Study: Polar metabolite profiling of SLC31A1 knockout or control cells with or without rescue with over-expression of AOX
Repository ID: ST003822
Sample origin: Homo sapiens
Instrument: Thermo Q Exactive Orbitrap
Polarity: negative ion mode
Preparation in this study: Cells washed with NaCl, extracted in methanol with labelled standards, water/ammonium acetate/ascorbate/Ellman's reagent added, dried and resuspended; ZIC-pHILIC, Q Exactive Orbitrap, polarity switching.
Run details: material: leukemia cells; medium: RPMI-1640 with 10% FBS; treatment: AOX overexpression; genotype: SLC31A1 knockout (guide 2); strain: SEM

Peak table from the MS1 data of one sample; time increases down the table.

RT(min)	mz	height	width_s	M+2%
7.38	110.025	2.6e5	63	-
7.38	323.044	2.1e5	19	-
7.38	325.998	1.8e5	16	-
7.38	575.108	1.6e5	19	-
7.38	474.087	1.4e5	22	-
7.38	333.083	1.4e5	57	-
7.38	237.125	1.3e5	48	-
7.38	96.009	1.1e5	36	-
7.38	347.062	1.1e5	19	-
7.38	275.002	1.1e5	20	-
7.38	125.002	9.2e4	6	-
7.38	143.072	8.6e4	15	-
7.41	87.009	8.9e5	21	-
7.41	165.019	2.7e5	46	-
7.41	213.041	1.4e5	48	-
7.41	130.051	1.3e5	33	-
7.41	325.067	7.7e4	25	-
7.43	593.118	1.1e5	22	-
7.43	162.041	5.7e5	37	-
7.43	76.970	3.6e5	34	-
7.43	229.036	2.8e5	21	-
7.43	366.996	2.4e5	25	-
7.43	382.064	2.1e5	16	-
7.43	127.999	1.8e5	37	-
7.43	96.977	1.7e5	31	-
7.43	364.053	1.3e5	18	-
7.43	341.975	1.2e5	18	-
7.43	224.002	9.1e4	10	-
7.43	158.046	8.8e4	12	-
7.43	460.091	7.7e4	7	-
7.46	218.031	1.8e5	39	-
7.46	200.104	1.0e5	25	-
7.46	200.986	9.2e4	13	-
7.46	251.998	8.3e4	18	-
7.46	381.031	7.9e4	12	-
7.48	112.988	4.9e5	21	-
7.48	95.980	2.0e5	36	-
7.48	403.062	1.9e5	16	-
7.48	199.991	1.6e5	57	-
7.48	212.002	1.3e5	45	-
7.48	118.015	1.2e5	40	-
7.48	270.946	1.2e5	11	-
7.48	176.020	1.1e5	24	-
7.51	80.965	1.1e6	46	-
7.51	331.049	1.9e5	39	-
7.51	405.085	1.1e5	18	-
7.51	272.944	1.1e5	11	-
7.51	151.996	1.0e5	17	-
7.51	112.999	8.8e4	6	-
7.51	182.046	8.5e4	13	-
7.51	129.056	7.9e4	18	-
7.51	142.051	7.8e4	14	-
7.51	136.994	7.6e4	6	-
7.53	324.066	3.5e5	25	-
7.53	154.003	1.2e5	12	-
7.53	145.051	1.1e5	18	-
7.53	571.077	9.4e4	14	-
7.56	131.035	1.5e6	8	-
7.56	433.080	1.2e6	14	-
7.56	93.035	1.7e5	37	-
7.56	301.057	1.3e5	23	-
7.56	377.053	1.2e5	15	-
7.56	192.040	9.5e4	18	-
7.56	505.064	8.5e4	20	-
7.56	388.089	8.2e4	21	-
7.58	272.089	3.5e5	18	-
7.58	131.018	2.6e5	17	-
7.58	419.084	2.5e5	28	-
7.58	396.971	1.8e5	12	-
7.58	74.025	1.6e5	49	-
7.58	390.049	1.1e5	21	-
7.58	171.041	1.1e5	14	-
7.58	161.046	7.6e4	8	-
7.60	434.084	2.0e5	12	-
7.60	375.057	1.5e5	25	-
7.60	351.075	1.1e5	14	-
7.61	391.089	5.8e5	25	-
7.61	86.025	3.0e5	55	-
7.61	179.056	1.6e5	34	-
7.61	234.062	1.5e5	17	-
7.61	447.077	1.1e5	16	-
7.61	130.087	1.1e5	6	-
7.63	381.049	7.9e5	15	-
7.63	174.013	5.0e5	31	-
7.63	362.042	4.8e5	13	-
7.63	363.075	3.4e5	9	-
7.63	432.084	3.2e5	14	-
7.63	378.049	2.6e5	13	-
7.63	143.108	2.3e5	66	-
7.63	163.017	2.0e5	6	-
7.63	380.052	1.9e5	14	-
7.63	402.992	1.6e5	9	-
7.63	262.057	1.6e5	18	-
7.63	445.100	1.3e5	30	-
7.63	345.028	1.0e5	15	-
7.63	199.171	1.0e5	21	-
7.63	437.074	8.4e4	17	-
7.65	477.070	3.0e5	15	-
7.65	495.080	1.6e5	14	-
7.65	278.041	1.4e5	16	-
